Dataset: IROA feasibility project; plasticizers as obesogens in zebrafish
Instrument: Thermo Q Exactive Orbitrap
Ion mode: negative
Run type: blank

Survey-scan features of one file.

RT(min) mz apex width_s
17.02 174.055 3.6e4 3
17.02 179.057 3.5e4 2
17.02 165.020 3.5e4 3
17.02 169.027 3.2e4 2
17.02 202.073 3.1e4 2
17.02 185.047 3.1e4 2
17.02 213.053 3.0e4 2
17.02 198.042 2.8e4 2
17.02 207.043 2.4e4 3
17.02 190.073 2.4e4 2
17.02 208.050 2.0e4 1
17.02 175.026 2.0e4 2
17.02 212.081 1.8e4 2
17.02 167.024 1.6e4 1
17.02 210.079 1.6e4 1
17.02 199.050 1.5e4 1
17.02 214.073 9.0e3 2
17.02 198.078 4.9e4 3
17.02 223.074 3.5e4 3
17.02 189.042 2.4e4 2
17.02 187.062 2.1e4 2
17.02 125.023 1.8e4 1
17.02 151.039 9.6e3 1
17.02 224.081 7.8e3 4
17.03 164.034 4.5e4 3
17.03 177.042 4.2e4 2
17.03 175.051 4.2e4 2
17.03 164.047 4.1e4 3
17.03 186.066 2.6e4 2
17.03 225.089 2.6e4 2
17.03 190.037 1.1e4 2
17.03 212.069 1.1e4 1
17.03 212.058 9.3e3 2
17.03 222.066 9.0e3 2
17.03 81.045 4.9e4 6
17.03 187.050 3.8e4 2
17.03 136.039 3.7e4 3
17.03 196.050 3.6e4 3
17.03 148.027 3.2e4 2
17.03 148.015 2.7e4 3
17.03 236.069 2.5e4 1
17.03 210.053 2.2e4 1
17.03 222.053 2.2e4 2
17.03 137.023 2.0e4 2
17.03 206.047 1.2e4 3
17.03 166.026 1.1e4 1
17.03 200.095 7.1e3 1
17.03 76.006 3.2e4 5
17.03 162.031 2.6e4 3
17.03 181.039 2.5e4 2
17.03 224.069 2.3e4 2
17.03 112.028 1.1e4 3
17.03 152.939 8.7e3 4
17.03 178.050 7.6e3 2
17.04 96.020 2.8e4 2
17.04 221.058 2.1e4 3
17.04 81.009 1.6e4 3
17.04 192.032 9.2e3 3
17.04 250.085 8.0e3 2
17.04 154.041 4.2e4 1
17.04 195.055 2.7e4 2
17.04 183.068 2.6e4 3
17.04 153.020 2.2e4 1
17.04 101.014 1.5e4 3
17.04 193.039 1.4e4 3
17.05 140.013 3.5e4 4
17.05 126.010 2.7e4 2
17.05 153.033 2.3e4 1
17.05 78.009 2.0e4 1
17.05 138.010 1.7e4 2
17.05 198.054 1.1e4 2
17.05 186.054 1.1e4 3
17.05 166.040 8.2e3 2
17.05 152.025 7.9e3 4
17.05 176.046 9.5e3 2
17.05 139.030 5.9e3 1
17.05 198.066 3.3e4 3
17.06 147.043 4.8e4 4
17.06 83.045 2.3e4 3
17.06 83.001 2.2e4 2
17.06 143.019 1.9e4 3
17.06 197.071 1.9e4 3
17.06 108.009 1.7e4 2
17.06 92.049 1.4e4 2
17.06 208.063 2.2e4 3
17.06 141.033 1.8e4 3
17.06 179.036 1.5e4 3
17.06 131.076 1.4e4 2
17.06 106.070 1.2e4 2
17.06 151.039 8.9e3 3
17.06 92.002 1.6e4 2
17.06 156.021 1.4e4 1
17.06 194.034 1.2e4 3
17.06 159.050 7.7e3 1
17.07 112.023 1.1e4 3
17.08 87.019 4.4e4 2
17.08 112.015 1.7e4 5
17.08 108.028 1.1e4 2
17.08 80.974 2.7e4 8
17.08 130.004 1.2e4 4
17.09 87.019 5.0e4 2
17.09 98.024 1.9e4 6
17.09 74.003 1.2e4 1
17.09 124.944 9.7e3 6
17.09 162.983 8.0e3 3
17.09 82.971 1.5e4 7
17.09 118.992 7.4e3 3
17.10 99.926 7.0e3 3
17.11 133.945 9.0e3 6
17.11 88.019 7.6e3 1
17.11 128.047 8.7e3 4
17.11 86.024 8.0e3 5
17.11 114.031 7.6e3 1
17.12 87.019 3.5e4 2
17.12 117.010 1.2e4 2
17.14 109.942 6.4e3 6
17.14 115.051 1.3e4 8
17.15 82.029 1.3e4 3
17.15 144.057 6.0e3 1
17.18 116.928 7.1e3 7
17.19 91.030 2.5e4 2
17.21 73.016 7.3e3 12
17.23 192.992 8.4e3 14
17.24 126.905 7.2e3 12
17.25 209.994 6.0e3 8
